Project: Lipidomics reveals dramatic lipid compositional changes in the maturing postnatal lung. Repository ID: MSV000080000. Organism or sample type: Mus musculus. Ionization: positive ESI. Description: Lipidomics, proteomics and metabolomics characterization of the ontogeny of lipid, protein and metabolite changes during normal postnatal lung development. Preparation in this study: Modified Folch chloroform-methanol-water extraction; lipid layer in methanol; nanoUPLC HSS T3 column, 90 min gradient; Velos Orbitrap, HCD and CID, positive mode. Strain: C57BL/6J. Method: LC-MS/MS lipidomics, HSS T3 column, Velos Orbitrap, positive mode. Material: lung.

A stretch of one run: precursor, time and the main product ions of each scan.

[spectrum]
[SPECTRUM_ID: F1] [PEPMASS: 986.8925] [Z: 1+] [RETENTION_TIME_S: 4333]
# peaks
(969.8887, 999), (687.6322, 433), (686.6783, 340)
(685.6504, 195), (602.5719, 165), (603.5388, 164)
(689.6488, 153), (688.6215, 130), (604.5628, 122)
(605.5370, 122), (951.8698, 108), (713.6583, 93)
(684.6346, 82), (712.6912, 72), (661.6753, 54)
(601.5240, 46), (658.6237, 45), (659.6021, 42)
(660.6609, 42)

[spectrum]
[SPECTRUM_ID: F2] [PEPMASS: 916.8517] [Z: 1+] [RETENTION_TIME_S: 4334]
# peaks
(899.8643, 999), (617.5871, 134), (643.5964, 130)
(577.5016, 106), (538.6203, 94), (632.6732, 75)
(539.5934, 58), (898.8550, 58), (634.5877, 54)
(660.6158, 52), (642.5704, 47), (566.6049, 47)
(659.5594, 44), (565.5641, 44), (567.6976, 44)
(592.5551, 43), (916.8611, 43)

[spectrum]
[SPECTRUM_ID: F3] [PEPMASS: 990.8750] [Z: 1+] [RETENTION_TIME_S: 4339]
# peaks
(645.6462, 999), (973.8821, 998), (972.9996, 166)
(717.6366, 145), (708.6624, 143), (706.6486, 124)
(623.6416, 114), (955.7096, 114), (707.7372, 91)
(710.6847, 90), (691.6501, 74), (733.6211, 71)
(624.7747, 70), (609.6339, 69), (705.6949, 65)
(625.6975, 61), (651.6906, 59), (669.6180, 56)
(689.7277, 54), (626.6687, 54), (643.7159, 46)

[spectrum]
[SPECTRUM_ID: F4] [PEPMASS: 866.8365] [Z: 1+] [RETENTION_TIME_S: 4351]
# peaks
(593.5337, 999), (807.5687, 754), (849.7959, 673)
(610.6744, 376), (184.0055, 292), (848.6125, 277)
(567.5753, 273), (592.5834, 244), (551.5909, 237)
(579.5750, 215), (566.5673, 197), (565.5555, 175)
(578.6971, 168), (808.5760, 116), (537.5555, 114)
(521.5416, 107), (553.5431, 107), (575.5014, 102)
(607.5392, 92), (649.6331, 84), (585.5391, 84)
(563.6007, 82), (621.5657, 82), (552.5397, 80)
(831.7848, 80), (564.5107, 78), (683.6815, 70)
(493.4578, 67), (609.5334, 62), (264.2678, 59)
(262.2115, 59), (538.6393, 56), (591.6198, 54)
(539.3981, 53), (577.6125, 49), (611.6179, 47)

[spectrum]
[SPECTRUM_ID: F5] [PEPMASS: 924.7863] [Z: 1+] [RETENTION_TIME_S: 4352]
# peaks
(907.8158, 999), (579.5769, 426), (651.5647, 358)
(577.5543, 314), (625.5659, 280), (603.5614, 241)
(593.6361, 192), (627.5509, 139), (594.6252, 131)
(313.2371, 116), (623.5657, 102), (578.5699, 76)
(889.7899, 67), (907.0332, 66), (668.6531, 54)
(575.5791, 52), (601.5930, 49), (667.7086, 47)
(640.5936, 44), (639.6002, 43)

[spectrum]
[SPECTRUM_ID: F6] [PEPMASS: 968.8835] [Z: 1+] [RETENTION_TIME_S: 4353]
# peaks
(951.8246, 999), (623.5042, 648), (950.8663, 486)
(684.6273, 154), (636.6473, 138), (647.4634, 130)
(695.6500, 110), (600.5417, 108), (621.7053, 102)
(712.6976, 102), (635.6366, 100), (619.5754, 94)
(627.5266, 84), (646.7065, 78), (620.5397, 77)
(933.3534, 76), (671.5874, 76), (667.6549, 64)
(608.6436, 63), (313.2492, 63), (669.8021, 60)
(603.6035, 59), (315.1996, 55), (683.6455, 55)
(668.6359, 51), (629.4252, 49), (618.6857, 48)
(712.0044, 47), (645.6096, 47), (601.5876, 45)
(649.5477, 45), (894.6016, 44), (371.2996, 43)
(593.7326, 41), (599.6427, 41)

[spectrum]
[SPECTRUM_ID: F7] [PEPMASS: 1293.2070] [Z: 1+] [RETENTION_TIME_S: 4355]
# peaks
(1275.3708, 999), (1065.6246, 732), (876.7880, 685)
(1236.3933, 610), (1041.7634, 603), (1220.9805, 493)
(1110.1187, 421), (652.4508, 379), (1276.3337, 370)
(1059.7267, 368), (1234.3252, 328), (1235.3933, 286)
(1256.2167, 244), (1203.0795, 206), (1007.9358, 192)
(1040.6010, 188), (1039.7786, 176), (1223.2629, 163)
(586.7742, 163), (1169.0752, 153), (1195.3514, 145)
(1247.5316, 110), (1083.8802, 92), (1263.7662, 77)

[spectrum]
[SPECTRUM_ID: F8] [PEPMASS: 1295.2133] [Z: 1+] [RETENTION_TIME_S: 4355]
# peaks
(1277.2548, 999), (1235.1879, 471), (1043.7484, 412)
(1061.0469, 205), (1040.1602, 202), (1082.9327, 196)
(1025.7140, 191), (880.7739, 160), (1207.2152, 160)
(711.6830, 153), (1250.1364, 149), (524.5328, 144)
(997.0452, 141), (1098.8809, 139), (1126.7952, 134)
(1238.2872, 132), (872.6084, 109), (690.5961, 105)
(1236.1230, 102), (1187.0011, 87), (831.4301, 86)
(780.7941, 81), (952.3459, 81), (1084.7141, 80)
(1040.8745, 73), (1042.7826, 73), (1159.9603, 66)
(979.0895, 65), (1111.9991, 59), (1225.2023, 57)
(1061.6775, 53), (840.6740, 52), (534.8965, 51)
(1253.7412, 50), (1083.7617, 50), (1259.4510, 46)

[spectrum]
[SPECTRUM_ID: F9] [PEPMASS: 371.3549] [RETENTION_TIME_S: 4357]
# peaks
(244.1617, 999), (355.1414, 859), (245.2000, 660)
(328.9278, 634), (234.1828, 582), (289.2738, 525)
(288.2447, 504), (261.1920, 489), (162.1013, 482)
(259.1708, 472), (260.1908, 432), (204.1617, 397)
(176.0942, 394), (136.0836, 391), (235.1728, 382)
(258.2164, 378), (161.1196, 372), (275.2367, 366)
(216.1281, 324), (190.1255, 318), (205.1501, 318)
(148.1421, 307), (274.2711, 295), (287.2564, 290)
(149.0772, 285), (163.1070, 279), (233.1973, 273)
(147.1519, 252), (231.1686, 249), (135.0464, 248)
(150.1655, 241), (194.9908, 223), (203.2436, 216)
(230.2072, 215), (243.2869, 210), (273.2661, 190)

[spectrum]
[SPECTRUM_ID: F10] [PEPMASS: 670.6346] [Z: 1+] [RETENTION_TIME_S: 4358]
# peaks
(652.5699, 999), (370.3502, 550), (653.6196, 534)
(371.4462, 418), (610.2919, 294), (369.3928, 274)
(390.4059, 210), (381.1938, 146), (635.2468, 129)
(397.4053, 123), (341.2076, 122), (178.1914, 109)
(515.5800, 96), (578.2454, 94), (249.2068, 89)
(386.0543, 85), (444.8472, 84), (400.4738, 83)
(374.3974, 82), (613.6030, 76), (654.7765, 75)
(423.4486, 75), (155.1323, 74), (627.6711, 74)
(387.2993, 72), (291.3321, 72), (477.2162, 66)
(499.3473, 66), (367.2543, 65), (324.1863, 62)
(383.4182, 60), (298.8951, 59), (303.2517, 59)
(183.1099, 58), (439.3489, 56), (328.6642, 54)

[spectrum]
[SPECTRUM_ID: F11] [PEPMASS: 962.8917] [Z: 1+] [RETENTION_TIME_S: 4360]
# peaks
(689.6544, 999), (663.6537, 891), (662.6710, 753)
(578.5526, 751), (688.6620, 621), (579.5452, 615)
(661.6606, 590), (945.8763, 569), (660.6390, 337)
(606.5996, 312), (607.5614, 300), (577.5591, 253)
(687.6863, 154), (605.5745, 146), (635.6158, 120)
(634.6226, 99), (659.6295, 75), (633.5852, 65)
(580.5677, 43)

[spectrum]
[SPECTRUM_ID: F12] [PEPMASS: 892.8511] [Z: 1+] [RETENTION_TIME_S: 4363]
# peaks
(619.5370, 999), (593.5677, 922), (875.7736, 869)
(591.5928, 767), (874.9469, 523), (595.6525, 454)
(577.6166, 428), (605.6457, 413), (618.5379, 380)
(547.5999, 362), (579.6223, 358), (592.6434, 337)
(594.5818, 292), (610.8119, 225), (565.5328, 222)
(567.7372, 197), (563.6035, 174), (589.8240, 158)
(590.6606, 151), (604.6908, 145), (857.9572, 140)
(538.6824, 123), (564.5863, 119), (617.6510, 112)
(539.5947, 111), (262.2650, 110), (833.6594, 98)
(573.5692, 84), (620.5966, 82), (566.7838, 79)
(647.7025, 76), (609.7216, 69), (703.6278, 64)
(636.6681, 64), (576.9100, 64), (537.9312, 62)

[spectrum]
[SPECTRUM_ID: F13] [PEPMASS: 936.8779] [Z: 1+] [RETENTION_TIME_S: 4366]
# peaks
(635.6327, 999), (663.6436, 908), (637.6262, 892)
(636.6348, 777), (662.6754, 688), (634.6576, 665)
(919.8979, 558), (607.6007, 527), (578.5941, 517)
(579.5455, 449), (606.6096, 426), (550.5103, 186)
(661.6658, 166), (691.6997, 166), (633.6627, 164)
(577.5204, 150), (551.5425, 143), (605.5829, 134)
(589.6171, 129), (690.7518, 106), (609.6826, 101)
(608.5957, 98), (549.6136, 73), (580.5463, 72)
(591.5898, 72), (581.5667, 63), (587.6194, 61)
(553.6074, 58), (665.6696, 56), (664.5278, 55)
(552.6508, 54), (918.8190, 49), (638.2383, 48)

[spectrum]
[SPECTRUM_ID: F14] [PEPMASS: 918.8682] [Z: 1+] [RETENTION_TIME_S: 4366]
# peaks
(184.0717, 999), (95.0850, 71), (645.5706, 66)
(619.5646, 58)

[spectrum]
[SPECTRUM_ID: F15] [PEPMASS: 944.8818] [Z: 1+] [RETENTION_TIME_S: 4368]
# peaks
(927.8093, 999), (599.5859, 644), (623.5994, 395)
(688.6926, 359), (926.8182, 277), (671.6151, 261)
(645.6300, 199), (662.6782, 163), (643.5743, 155)
(605.6667, 151), (625.6527, 150), (660.6962, 146)
(313.1925, 130), (577.6331, 130), (687.8591, 128)
(647.6219, 117), (597.5853, 77), (601.5953, 72)
(578.7000, 67), (631.7094, 67), (661.6353, 63)
(884.2987, 63), (614.6301, 62), (617.6680, 59)
(909.7373, 57), (604.6923, 54), (657.6227, 50)
(621.5725, 50), (269.2472, 47), (659.5536, 46)
(689.5839, 44)

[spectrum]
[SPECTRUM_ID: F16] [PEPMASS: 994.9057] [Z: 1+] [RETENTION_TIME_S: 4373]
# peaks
(977.8757, 999), (649.6440, 283), (977.1040, 236)
(645.6255, 137), (695.6718, 96), (648.6700, 84)
(721.7394, 77), (737.6315, 71), (647.6032, 70)
(619.6403, 63), (958.8193, 57), (712.8406, 46)
(671.6214, 43), (738.6093, 40)

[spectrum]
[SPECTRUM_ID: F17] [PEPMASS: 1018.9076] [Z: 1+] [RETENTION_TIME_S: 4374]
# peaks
(673.6566, 999), (1001.9194, 547), (1001.0000, 173)
(719.7012, 119), (649.5615, 67), (651.6384, 62)
(877.7704, 53), (738.8425, 45), (735.0532, 43)
(762.7034, 42)

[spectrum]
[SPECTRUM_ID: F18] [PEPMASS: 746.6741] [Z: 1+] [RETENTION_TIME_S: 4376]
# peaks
(369.2393, 999), (605.5415, 536), (183.9378, 264)
(729.6443, 254), (728.7284, 239), (703.5868, 42)

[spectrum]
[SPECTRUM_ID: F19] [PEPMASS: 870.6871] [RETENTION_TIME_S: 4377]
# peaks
(183.9622, 999), (853.7720, 699), (597.4843, 274)
(551.4631, 204), (549.4293, 175), (523.4592, 167)
(625.5392, 145), (575.4623, 135), (853.1154, 128)
(573.4844, 114), (599.4944, 77), (852.1747, 62)
(313.2034, 55), (524.5411, 49), (835.8008, 47)
(571.4688, 45), (577.6060, 40)

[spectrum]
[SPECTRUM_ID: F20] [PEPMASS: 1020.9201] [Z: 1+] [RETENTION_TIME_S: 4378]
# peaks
(1003.9058, 999), (671.6846, 196), (1003.0190, 183)
(673.6722, 110), (721.6677, 101), (675.7462, 98)
(674.6960, 58), (645.5591, 51), (985.9921, 40)

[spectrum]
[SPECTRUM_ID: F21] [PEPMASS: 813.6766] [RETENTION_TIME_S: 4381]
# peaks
(183.9961, 999), (795.6558, 284)

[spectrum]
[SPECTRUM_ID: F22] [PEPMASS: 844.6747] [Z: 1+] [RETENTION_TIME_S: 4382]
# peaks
(183.9780, 999), (827.6942, 349), (826.6160, 173)
(523.4869, 162), (599.5623, 89), (547.5291, 84)
(571.4796, 49), (184.9001, 47)

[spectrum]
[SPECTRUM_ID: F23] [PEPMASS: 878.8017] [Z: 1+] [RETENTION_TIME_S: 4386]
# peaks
(605.5733, 999), (577.5356, 828), (579.5548, 749)
(578.5754, 254), (604.5565, 174), (861.7688, 150)
(576.5771, 55), (603.5619, 54), (551.5052, 52)
(581.5608, 51), (580.5639, 49)

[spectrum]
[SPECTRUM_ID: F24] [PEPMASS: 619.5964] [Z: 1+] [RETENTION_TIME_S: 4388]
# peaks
(363.3280, 999), (601.4835, 598), (345.2771, 355)
(391.3672, 287), (602.7648, 173), (281.3248, 158)
(247.1694, 151), (373.4094, 151), (559.4390, 132)
(337.2648, 130), (307.3057, 121), (233.2877, 114)
(251.2538, 91), (425.0750, 85), (239.2081, 83)
(191.0701, 79), (261.2074, 77), (321.3609, 77)
(289.2696, 76), (323.2802, 72), (237.1611, 66)
(169.1375, 65), (225.1021, 65), (135.0835, 65)
(179.2048, 63), (219.2748, 62), (149.0369, 62)
(263.2139, 61), (279.2598, 57), (297.3447, 56)
(335.3377, 56), (207.2653, 55), (183.1911, 51)
(155.1327, 50), (319.3763, 50), (197.1705, 49)

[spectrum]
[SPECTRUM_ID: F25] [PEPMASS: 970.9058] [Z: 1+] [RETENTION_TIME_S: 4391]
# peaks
(953.8430, 999), (625.5955, 930), (952.9617, 309)
(649.6080, 203), (623.5591, 191), (697.5847, 178)
(673.6151, 165), (935.8503, 109), (671.7344, 104)
(669.5828, 89), (651.7299, 79), (313.2469, 76)
(624.5659, 70), (911.0298, 67), (601.4590, 65)
(626.4914, 62), (934.9264, 61), (686.7119, 54)
(293.2929, 49), (627.5315, 47)

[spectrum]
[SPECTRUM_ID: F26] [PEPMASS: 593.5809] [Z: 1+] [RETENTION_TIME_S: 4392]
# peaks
(575.3926, 999), (593.5806, 447), (281.2511, 438)
(253.3096, 304), (183.1379, 295), (309.1899, 293)
(155.1902, 271), (169.2071, 264), (576.3624, 244)
(239.2544, 205), (197.2091, 172), (211.2374, 167)
(225.2470, 157), (141.1122, 145), (535.3315, 145)
(127.1611, 135), (533.5474, 124), (577.2982, 120)
(536.3280, 119), (297.3253, 112), (557.5187, 108)
(137.1247, 108), (531.9687, 101), (325.3824, 89)
(267.2429, 81), (515.3605, 79), (113.0991, 75)
(339.1687, 72), (194.9878, 68), (517.5075, 66)
(463.3578, 60), (353.3401, 59), (296.1119, 59)
(310.0835, 58), (245.1805, 58), (563.2473, 57)

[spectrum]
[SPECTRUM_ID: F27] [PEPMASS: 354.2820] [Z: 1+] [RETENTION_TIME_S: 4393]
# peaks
(103.0282, 999), (175.0368, 655), (337.1761, 306)
(336.3931, 73)

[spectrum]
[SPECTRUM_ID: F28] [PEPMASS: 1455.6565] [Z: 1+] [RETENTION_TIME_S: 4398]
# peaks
(1302.5195, 999), (1204.9080, 959), (1420.9019, 862)
(1411.1580, 788), (1394.2587, 726), (1228.3209, 694)
(1414.5856, 577), (1052.3032, 561), (474.4097, 524)
(1438.4240, 487), (1380.3497, 435), (1440.1864, 390)
(1368.4917, 170)

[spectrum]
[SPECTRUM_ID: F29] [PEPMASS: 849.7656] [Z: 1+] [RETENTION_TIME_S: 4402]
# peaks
(576.5341, 999), (552.5410, 479), (575.5558, 436)
(551.5460, 271), (550.5618, 204), (604.5863, 118)
(832.7681, 117), (578.5466, 110), (549.5627, 99)
(577.5471, 67), (603.5938, 42)

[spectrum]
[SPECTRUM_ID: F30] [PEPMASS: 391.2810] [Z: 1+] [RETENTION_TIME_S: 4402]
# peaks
(279.0861, 999), (148.9506, 923), (113.0975, 295)
(261.0417, 215), (166.9569, 158), (373.2812, 144)

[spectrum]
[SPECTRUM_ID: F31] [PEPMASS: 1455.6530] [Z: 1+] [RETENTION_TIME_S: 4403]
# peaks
(1437.3665, 999), (1201.5845, 972), (873.3279, 818)
(1418.0834, 784), (1438.3436, 479), (1421.6033, 417)
(1425.3519, 377), (1211.4838, 236), (800.6613, 232)
(1295.6110, 219), (1420.6497, 210), (1442.2091, 203)
(1203.9203, 135), (782.6141, 130)

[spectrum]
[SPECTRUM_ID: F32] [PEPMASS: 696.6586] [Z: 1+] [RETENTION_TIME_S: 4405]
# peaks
(369.3037, 999), (678.5502, 450), (696.6577, 363)
(679.4661, 241), (336.1642, 66), (640.3528, 61)
(638.5763, 57), (577.5254, 53), (660.5974, 41)

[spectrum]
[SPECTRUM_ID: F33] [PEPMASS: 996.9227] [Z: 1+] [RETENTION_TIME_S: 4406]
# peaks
(184.0717, 999), (745.5007, 814), (598.1392, 290)
(221.1353, 281), (383.7634, 270), (552.9039, 269)
(216.1550, 265), (327.3828, 262), (475.9751, 262)
(420.6778, 259), (116.0742, 254), (839.6703, 253)
(882.7407, 252), (500.9477, 250), (605.3490, 250)
(525.5906, 249), (507.9830, 241), (265.2534, 240)
(145.9827, 228), (787.3672, 227), (580.6694, 225)

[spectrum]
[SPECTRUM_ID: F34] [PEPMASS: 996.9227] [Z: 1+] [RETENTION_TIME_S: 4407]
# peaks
(980.0591, 999), (651.5872, 638), (979.0559, 547)
(647.7271, 345), (723.6862, 135), (649.5242, 135)
(745.5355, 131), (650.6746, 118), (653.5563, 84)
(675.6010, 81), (697.4652, 76), (652.8808, 74)
(936.9943, 56), (627.5681, 55), (843.4547, 52)
(738.7328, 52), (699.8055, 49), (981.6953, 45)
(939.9717, 44), (813.6364, 40), (980.9005, 40)

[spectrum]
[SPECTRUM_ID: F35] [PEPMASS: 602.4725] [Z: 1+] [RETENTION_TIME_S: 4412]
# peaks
(584.5003, 999), (156.0391, 424), (585.4421, 364)
(546.6100, 181), (265.2192, 173), (263.2936, 148)
(319.2548, 127), (542.4984, 118), (544.3460, 111)
(566.3829, 105), (245.2770, 86), (314.3844, 85)
(594.0571, 80), (142.0650, 77), (586.2300, 71)
(313.3156, 67), (528.5187, 65), (509.4330, 62)
(555.4047, 62), (176.0928, 61), (320.2439, 59)
(321.2623, 55), (556.6177, 55), (275.2394, 53)
(345.3080, 51), (567.5210, 50), (149.1323, 48)
(291.2928, 46), (347.3990, 45), (330.2643, 44)
(301.2416, 43), (524.5337, 42), (189.1777, 41)
(264.2062, 41), (286.1638, 41), (471.4845, 41)

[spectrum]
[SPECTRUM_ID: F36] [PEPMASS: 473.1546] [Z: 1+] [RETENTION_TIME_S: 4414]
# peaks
(195.0346, 999), (116.9673, 294), (237.0812, 165)
(361.1533, 116), (417.2168, 87)

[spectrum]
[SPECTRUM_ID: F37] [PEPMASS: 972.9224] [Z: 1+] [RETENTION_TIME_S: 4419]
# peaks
(627.5662, 999), (955.8738, 999), (651.5052, 455)
(954.7948, 297), (625.4630, 186), (313.2072, 167)
(699.6455, 123), (673.6503, 114), (937.7002, 106)
(629.5450, 98), (623.4869, 94), (653.5786, 93)
(311.2012, 72), (675.7334, 70), (649.7548, 63)
(671.4379, 63), (956.8059, 57), (626.5016, 52)
(341.2402, 50), (899.9434, 43), (652.4312, 41)

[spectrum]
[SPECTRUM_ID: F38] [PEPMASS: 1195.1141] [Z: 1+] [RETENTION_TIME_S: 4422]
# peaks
(1179.0294, 999), (1179.7173, 116), (1028.8590, 105)
(1160.1709, 68), (599.4919, 68), (750.8494, 61)
(394.4181, 58), (782.8419, 58), (1138.3864, 57)
(271.1703, 53), (619.8093, 53), (656.7244, 51)
(770.8204, 46), (477.5390, 46), (632.9914, 43)
(1064.0208, 43), (1023.4431, 43), (1189.2180, 42)
(712.5771, 40)

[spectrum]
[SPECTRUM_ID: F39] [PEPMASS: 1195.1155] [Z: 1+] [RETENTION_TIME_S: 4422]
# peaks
(1178.1595, 999), (1177.1156, 469), (409.4033, 100)
(835.6503, 97), (903.7701, 82), (341.2754, 80)
(367.3590, 70), (423.4056, 68), (738.0674, 67)
(617.4438, 61), (885.7284, 60), (767.8038, 59)
(531.5488, 57), (393.3350, 56), (972.1935, 56)
(243.2615, 52), (297.1096, 49), (1178.8785, 48)
(645.6809, 47), (849.9272, 46), (1107.9202, 46)
(353.3326, 46), (441.4061, 46), (489.6884, 45)
(541.5535, 44), (1135.3939, 44), (1161.3519, 44)
(873.7333, 43), (401.2375, 43), (1138.3649, 43)
(390.3200, 42), (265.2906, 42), (613.6166, 42)
(285.2488, 41), (599.6801, 41)

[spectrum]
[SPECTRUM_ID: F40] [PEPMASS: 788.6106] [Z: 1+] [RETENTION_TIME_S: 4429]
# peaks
(184.0133, 999), (770.7849, 99), (185.1182, 62)
(771.6888, 44)
